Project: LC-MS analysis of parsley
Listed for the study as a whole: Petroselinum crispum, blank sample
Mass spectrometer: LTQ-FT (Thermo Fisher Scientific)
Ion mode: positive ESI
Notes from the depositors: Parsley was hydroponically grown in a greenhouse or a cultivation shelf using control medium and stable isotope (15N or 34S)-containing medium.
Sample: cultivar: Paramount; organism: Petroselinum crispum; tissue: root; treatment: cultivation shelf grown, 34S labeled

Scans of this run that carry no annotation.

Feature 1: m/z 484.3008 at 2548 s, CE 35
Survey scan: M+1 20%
420.4508 <56>
422.4703 <28>
438.4238 <23>
448.3938 <116>
466.4222 <999>

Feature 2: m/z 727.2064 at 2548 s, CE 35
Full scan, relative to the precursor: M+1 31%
271.1661 <999>
272.1416 <218>
313.2196 <49>
403.0850 <52>
415.2216 <55>
433.1156 <732>
434.2609 <237>
565.1746 <880>
566.2853 <400>
709.4831 <47>

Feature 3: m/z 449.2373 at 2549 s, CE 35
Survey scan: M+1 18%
233.1491 <124>
251.0572 <187>
269.1838 <183>
287.0720 <999>
375.8724 <317>
403.3515 <199>
413.3255 <149>
430.7066 <421>
431.3251 <668>
440.1465 <125>

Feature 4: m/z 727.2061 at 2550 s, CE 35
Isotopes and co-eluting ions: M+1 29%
271.1523 <999>
272.1609 <233>
403.1867 <61>
433.1910 <819>
434.2227 <231>
565.1686 <721>
566.2844 <287>
684.2992 <47>
685.4396 <47>
709.4534 <62>

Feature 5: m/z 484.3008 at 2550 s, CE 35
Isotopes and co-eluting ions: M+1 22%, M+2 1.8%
366.3650 <21>
420.5007 <53>
422.4954 <21>
448.3886 <124>
466.3965 <999>

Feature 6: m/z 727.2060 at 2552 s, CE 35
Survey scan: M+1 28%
271.1697 <999>
272.1587 <131>
433.1558 <804>
434.1658 <176>
540.9986 <79>
565.1070 <900>
566.1225 <508>
595.2831 <113>
709.2753 <89>
710.3881 <85>

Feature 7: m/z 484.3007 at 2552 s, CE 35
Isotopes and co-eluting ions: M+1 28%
366.3655 <23>
420.4127 <52>
422.4115 <29>
448.3968 <116>
466.4168 <999>

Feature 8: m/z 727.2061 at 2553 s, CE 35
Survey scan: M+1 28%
271.0518 <837>
379.3937 <22>
402.8661 <52>
428.9006 <27>
433.1235 <703>
565.2171 <999>
680.1115 <31>
708.3398 <60>
709.4768 <47>

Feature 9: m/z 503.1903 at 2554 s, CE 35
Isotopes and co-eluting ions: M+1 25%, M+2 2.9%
161.0123 <102>
175.0989 <95>
179.0811 <40>
187.1288 <26>
217.1112 <43>
291.1342 <102>
311.2087 <458>
323.1761 <999>
341.0925 <277>
485.2082 <100>

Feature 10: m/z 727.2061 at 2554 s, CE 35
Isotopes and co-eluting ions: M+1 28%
271.1289 <922>
272.1453 <263>
433.1532 <999>
434.2143 <249>
456.9612 <83>
551.6584 <161>
565.2908 <988>
566.2493 <468>
709.1370 <161>
714.2701 <128>

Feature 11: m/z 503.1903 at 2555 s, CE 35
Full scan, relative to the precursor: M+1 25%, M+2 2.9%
161.0314 <109>
292.2118 <122>
311.0951 <202>
312.1796 <486>
323.2035 <695>
324.2351 <999>
341.0718 <142>
342.1722 <263>
485.3264 <98>
486.2314 <202>

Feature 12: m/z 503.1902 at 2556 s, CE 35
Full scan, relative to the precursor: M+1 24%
161.1286 <115>
175.1361 <85>
179.0265 <25>
187.1551 <39>
217.0723 <55>
291.2259 <100>
311.1862 <461>
323.2032 <999>
341.1843 <170>
485.1791 <90>

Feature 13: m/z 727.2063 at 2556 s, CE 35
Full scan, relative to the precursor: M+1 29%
271.1093 <999>
272.1679 <202>
283.2692 <78>
433.2014 <458>
434.1807 <193>
565.1113 <853>
566.3159 <299>
638.9576 <151>
663.2546 <72>
709.5718 <154>

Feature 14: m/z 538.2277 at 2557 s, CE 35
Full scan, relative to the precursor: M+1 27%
193.0937 <24>
311.1525 <304>
323.1444 <260>
329.2344 <38>
340.4060 <48>
341.1718 <407>
358.9037 <231>
502.5284 <283>
503.2015 <999>
520.4963 <28>

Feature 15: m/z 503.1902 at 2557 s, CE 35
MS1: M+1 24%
161.0164 <84>
175.0444 <75>
179.0990 <42>
187.1062 <28>
217.1461 <39>
291.2485 <106>
311.1857 <408>
323.1639 <999>
341.1575 <236>
485.2169 <75>

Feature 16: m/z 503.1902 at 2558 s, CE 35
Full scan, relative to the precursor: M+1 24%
161.1155 <96>
292.2154 <100>
311.0841 <275>
312.2564 <368>
323.1649 <508>
324.1778 <999>
341.1730 <139>
342.2720 <223>
485.2392 <138>
486.0822 <167>

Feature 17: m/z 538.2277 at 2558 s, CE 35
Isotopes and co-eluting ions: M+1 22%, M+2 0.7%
311.1542 <257>
323.2608 <216>
329.1944 <40>
341.0570 <350>
358.8726 <207>
408.2879 <22>
502.2714 <69>
503.0922 <999>
520.3981 <21>

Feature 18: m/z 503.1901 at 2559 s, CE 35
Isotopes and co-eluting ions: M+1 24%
161.0785 <100>
175.0788 <79>
187.0630 <29>
217.1493 <32>
279.2231 <30>
291.2344 <98>
311.1492 <433>
323.1574 <999>
341.2212 <198>
485.1880 <74>

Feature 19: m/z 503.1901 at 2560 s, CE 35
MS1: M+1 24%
161.0393 <115>
292.3233 <94>
311.1461 <312>
312.2307 <377>
323.1577 <692>
324.1697 <999>
341.0482 <115>
342.2290 <288>
485.3002 <122>
486.2297 <235>

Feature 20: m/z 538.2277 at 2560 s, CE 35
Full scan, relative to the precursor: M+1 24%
193.0277 <22>
279.2237 <23>
311.2324 <248>
323.2263 <229>
329.2106 <38>
341.0341 <330>
358.9346 <178>
502.9620 <999>

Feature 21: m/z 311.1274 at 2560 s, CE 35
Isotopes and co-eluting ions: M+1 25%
136.9964 <44>
161.1483 <33>
187.0583 <145>
247.1030 <43>
251.1252 <122>
279.1238 <999>
280.1926 <28>
281.1900 <35>
283.1291 <27>
296.1628 <150>

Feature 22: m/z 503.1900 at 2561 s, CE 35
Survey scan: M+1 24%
161.0440 <110>
175.0812 <65>
179.0866 <36>
187.0581 <24>
217.0778 <41>
291.2232 <105>
311.2435 <438>
323.1278 <999>
341.0970 <222>
485.3586 <65>

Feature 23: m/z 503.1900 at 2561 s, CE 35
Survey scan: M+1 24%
161.1373 <114>
175.1402 <92>
311.1861 <342>
312.1509 <316>
323.1570 <602>
324.2977 <999>
341.1686 <230>
342.0881 <188>
485.2366 <105>
486.1673 <117>

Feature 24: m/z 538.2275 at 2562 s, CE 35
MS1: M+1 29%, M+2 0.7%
193.1053 <24>
311.1520 <266>
323.1633 <203>
329.1147 <34>
341.0942 <282>
358.3405 <29>
358.9990 <165>
502.9536 <999>

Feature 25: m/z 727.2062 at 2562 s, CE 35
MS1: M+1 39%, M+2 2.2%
271.1721 <999>
433.1160 <733>
478.3407 <107>
541.3287 <81>
565.0957 <867>
598.4205 <80>
641.4782 <108>
708.1412 <81>
709.0392 <102>
709.6448 <116>

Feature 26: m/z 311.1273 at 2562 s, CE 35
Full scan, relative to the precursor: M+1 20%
137.0785 <45>
161.0136 <24>
187.1052 <141>
247.1877 <42>
251.1208 <124>
279.1248 <999>
280.1890 <25>
281.1828 <37>
283.2108 <32>
296.2037 <163>

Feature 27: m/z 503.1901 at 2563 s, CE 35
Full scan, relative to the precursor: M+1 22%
161.0211 <95>
175.0215 <81>
179.0551 <36>
217.0951 <41>
279.1601 <28>
291.2319 <100>
311.1388 <445>
323.1328 <999>
341.1306 <250>
485.1826 <71>

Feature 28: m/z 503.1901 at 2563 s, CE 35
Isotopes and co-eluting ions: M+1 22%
161.1657 <128>
175.1604 <88>
291.2672 <130>
311.1682 <421>
312.1269 <363>
323.1581 <999>
324.2006 <878>
341.1775 <263>
342.2393 <176>
485.1881 <127>

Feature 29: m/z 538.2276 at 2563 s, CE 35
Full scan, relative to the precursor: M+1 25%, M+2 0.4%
193.0983 <35>
279.1860 <28>
311.2115 <295>
323.2139 <253>
329.1690 <41>
341.0580 <383>
358.3004 <26>
358.9828 <211>
502.3710 <147>
503.0447 <999>

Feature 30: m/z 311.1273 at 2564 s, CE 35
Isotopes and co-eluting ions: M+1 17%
137.0353 <45>
161.0723 <30>
187.0816 <151>
247.1837 <48>
251.1550 <116>
279.1511 <999>
280.1997 <27>
281.2026 <34>
283.1942 <37>
296.2131 <146>

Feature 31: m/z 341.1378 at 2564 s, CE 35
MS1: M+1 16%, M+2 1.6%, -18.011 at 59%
137.0049 <707>
161.0796 <199>
175.0575 <637>
179.1471 <69>
217.1358 <122>
291.1603 <77>
309.1758 <57>
311.1718 <325>
313.3313 <61>
323.1327 <999>

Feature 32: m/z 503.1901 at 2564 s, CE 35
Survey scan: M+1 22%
161.0585 <103>
175.0602 <69>
179.1168 <32>
187.1051 <34>
217.1669 <38>
291.2663 <99>
311.2238 <451>
323.1608 <999>
341.1164 <241>
485.1604 <60>

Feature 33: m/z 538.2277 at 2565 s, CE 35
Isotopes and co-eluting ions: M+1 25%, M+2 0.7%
193.0777 <20>
311.1667 <260>
323.1705 <228>
329.2361 <36>
341.1385 <290>
358.9186 <182>
502.9905 <999>

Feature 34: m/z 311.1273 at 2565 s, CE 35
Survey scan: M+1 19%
137.0009 <48>
161.0773 <41>
187.1004 <142>
247.0917 <52>
251.1418 <119>
279.1450 <999>
280.1821 <24>
281.1023 <31>
283.2444 <37>
296.1144 <178>

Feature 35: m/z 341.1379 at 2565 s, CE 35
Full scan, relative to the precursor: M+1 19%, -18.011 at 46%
137.0889 <738>
146.8956 <42>
160.9720 <170>
175.1347 <548>
179.0787 <56>
217.1275 <124>
291.1308 <73>
311.2199 <310>
313.1873 <70>
323.1309 <999>

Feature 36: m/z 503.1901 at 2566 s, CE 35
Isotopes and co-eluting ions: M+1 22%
161.0154 <100>
175.1016 <93>
179.1282 <29>
187.0231 <37>
217.0396 <40>
291.1932 <102>
311.1528 <433>
323.1663 <999>
341.1011 <226>
485.3287 <60>

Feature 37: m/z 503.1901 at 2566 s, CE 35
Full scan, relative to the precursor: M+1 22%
161.0643 <80>
175.0349 <73>
292.3048 <70>
311.1983 <280>
312.2503 <309>
323.1722 <497>
324.2408 <999>
341.0620 <102>
342.1485 <227>
485.2770 <82>

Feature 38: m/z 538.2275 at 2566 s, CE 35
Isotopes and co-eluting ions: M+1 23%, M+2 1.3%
193.1469 <29>
311.2482 <244>
323.2811 <183>
329.0901 <30>
341.0751 <320>
358.8661 <184>
502.9903 <999>

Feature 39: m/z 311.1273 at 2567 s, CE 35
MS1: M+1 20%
137.0724 <39>
161.0833 <29>
187.1138 <152>
247.1794 <44>
251.1855 <115>
279.1490 <999>
280.2186 <31>
281.1898 <34>
283.1697 <38>
296.1740 <162>

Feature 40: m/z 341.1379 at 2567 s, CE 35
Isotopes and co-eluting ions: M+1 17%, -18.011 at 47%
137.0132 <742>
161.1080 <166>
175.0535 <537>
179.0845 <62>
217.0838 <104>
291.2834 <73>
309.1987 <46>
311.2152 <300>
313.1182 <63>
323.1448 <999>

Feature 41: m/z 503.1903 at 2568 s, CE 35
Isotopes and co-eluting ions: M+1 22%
161.0696 <84>
175.0858 <71>
179.1039 <31>
187.0544 <45>
217.0395 <29>
291.2399 <101>
311.2461 <414>
323.1874 <999>
341.2044 <202>
485.2247 <70>

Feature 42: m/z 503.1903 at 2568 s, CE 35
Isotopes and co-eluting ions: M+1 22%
161.0420 <129>
175.1060 <99>
311.1453 <380>
312.1401 <342>
323.1963 <780>
324.2425 <999>
341.0815 <246>
342.2245 <164>
485.2560 <121>
486.2958 <100>

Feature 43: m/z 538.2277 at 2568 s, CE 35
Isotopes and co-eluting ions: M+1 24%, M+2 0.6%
193.1388 <28>
279.0899 <29>
311.2061 <270>
323.2417 <240>
329.1902 <59>
341.0798 <354>
358.3738 <32>
359.0463 <157>
502.4052 <140>
503.0538 <999>

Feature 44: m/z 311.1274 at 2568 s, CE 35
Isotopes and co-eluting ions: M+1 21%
137.0343 <48>
160.9858 <31>
187.0295 <136>
247.1818 <42>
251.2274 <112>
279.1362 <999>
280.1728 <22>
281.1268 <37>
283.1885 <42>
296.1501 <162>

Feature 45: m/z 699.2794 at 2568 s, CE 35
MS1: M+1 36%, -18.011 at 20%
651.2695 <27>
663.3719 <21>
669.4189 <74>
681.3703 <999>

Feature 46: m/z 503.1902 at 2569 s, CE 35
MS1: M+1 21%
161.0667 <100>
175.0813 <105>
292.3212 <59>
311.1155 <420>
312.2346 <193>
323.1642 <999>
324.1692 <541>
341.1351 <260>
342.1337 <106>
485.1719 <142>

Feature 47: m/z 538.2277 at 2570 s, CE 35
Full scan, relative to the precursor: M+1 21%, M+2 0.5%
193.0872 <21>
279.1717 <27>
311.1231 <253>
323.1294 <213>
329.1534 <36>
341.0342 <324>
358.4197 <29>
359.0586 <148>
502.9333 <999>

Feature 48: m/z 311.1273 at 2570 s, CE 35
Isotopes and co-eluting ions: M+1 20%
137.0747 <40>
149.0825 <21>
161.0056 <29>
187.0507 <149>
247.1021 <46>
251.2389 <117>
279.1757 <999>
281.0735 <37>
283.2435 <37>
296.1390 <156>

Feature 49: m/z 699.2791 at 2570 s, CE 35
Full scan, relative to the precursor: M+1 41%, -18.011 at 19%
669.4714 <87>
681.4297 <999>

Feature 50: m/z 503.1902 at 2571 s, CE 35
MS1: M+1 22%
161.0141 <110>
175.1150 <82>
179.0402 <32>
187.0698 <43>
217.1197 <33>
291.2290 <100>
311.2574 <459>
323.1398 <999>
341.1320 <209>
485.1622 <67>

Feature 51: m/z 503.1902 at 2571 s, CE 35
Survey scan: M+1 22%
161.0947 <93>
175.1088 <91>
292.2579 <127>
311.2161 <313>
312.2411 <320>
323.1617 <618>
324.1426 <999>
341.0237 <193>
342.1507 <230>
486.2012 <89>

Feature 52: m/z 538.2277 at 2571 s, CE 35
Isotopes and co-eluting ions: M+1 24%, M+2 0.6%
193.0667 <26>
279.1992 <27>
311.2106 <268>
323.1346 <239>
329.1318 <41>
341.0162 <397>
358.8883 <211>
502.4570 <210>
503.0737 <999>

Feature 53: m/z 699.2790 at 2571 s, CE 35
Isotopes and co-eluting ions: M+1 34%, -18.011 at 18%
651.3176 <23>
669.3229 <72>
681.4811 <999>

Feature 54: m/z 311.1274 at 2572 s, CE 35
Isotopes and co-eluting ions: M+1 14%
137.0830 <49>
161.0685 <30>
187.1179 <150>
247.1484 <46>
251.1305 <120>
279.1583 <999>
280.1277 <24>
281.1978 <32>
283.2358 <31>
296.2265 <135>

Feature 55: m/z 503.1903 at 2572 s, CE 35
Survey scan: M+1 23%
161.0140 <90>
175.0876 <71>
179.0723 <29>
187.1669 <31>
217.1619 <48>
291.2132 <88>
311.2097 <385>
323.1366 <999>
341.1214 <210>
485.2279 <63>

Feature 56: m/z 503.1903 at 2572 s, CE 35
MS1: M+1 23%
161.1153 <74>
175.0111 <104>
291.2559 <74>
311.2024 <442>
312.2714 <156>
323.1945 <999>
324.2116 <375>
341.0619 <231>
342.2717 <69>
485.1634 <112>

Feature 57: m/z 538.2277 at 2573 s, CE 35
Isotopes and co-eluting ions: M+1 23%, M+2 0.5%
193.0677 <24>
311.2120 <258>
323.1726 <211>
329.1320 <39>
341.0951 <325>
358.8734 <170>
503.0134 <999>

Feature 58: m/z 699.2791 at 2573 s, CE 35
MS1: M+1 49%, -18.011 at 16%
540.3318 <27>
669.3459 <52>
681.3976 <999>

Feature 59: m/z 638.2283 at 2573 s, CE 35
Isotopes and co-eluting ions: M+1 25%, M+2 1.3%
211.0222 <999>
301.0416 <61>
319.1273 <356>
393.0506 <43>
405.1335 <140>
423.0984 <133>
441.0147 <327>
459.0520 <358>
476.1515 <49>
619.3951 <49>

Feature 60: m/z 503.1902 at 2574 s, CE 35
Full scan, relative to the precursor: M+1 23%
160.9977 <95>
175.1470 <70>
179.0439 <28>
187.0987 <33>
217.0582 <39>
291.1725 <83>
311.1965 <428>
323.1916 <999>
341.1786 <231>
485.1337 <64>
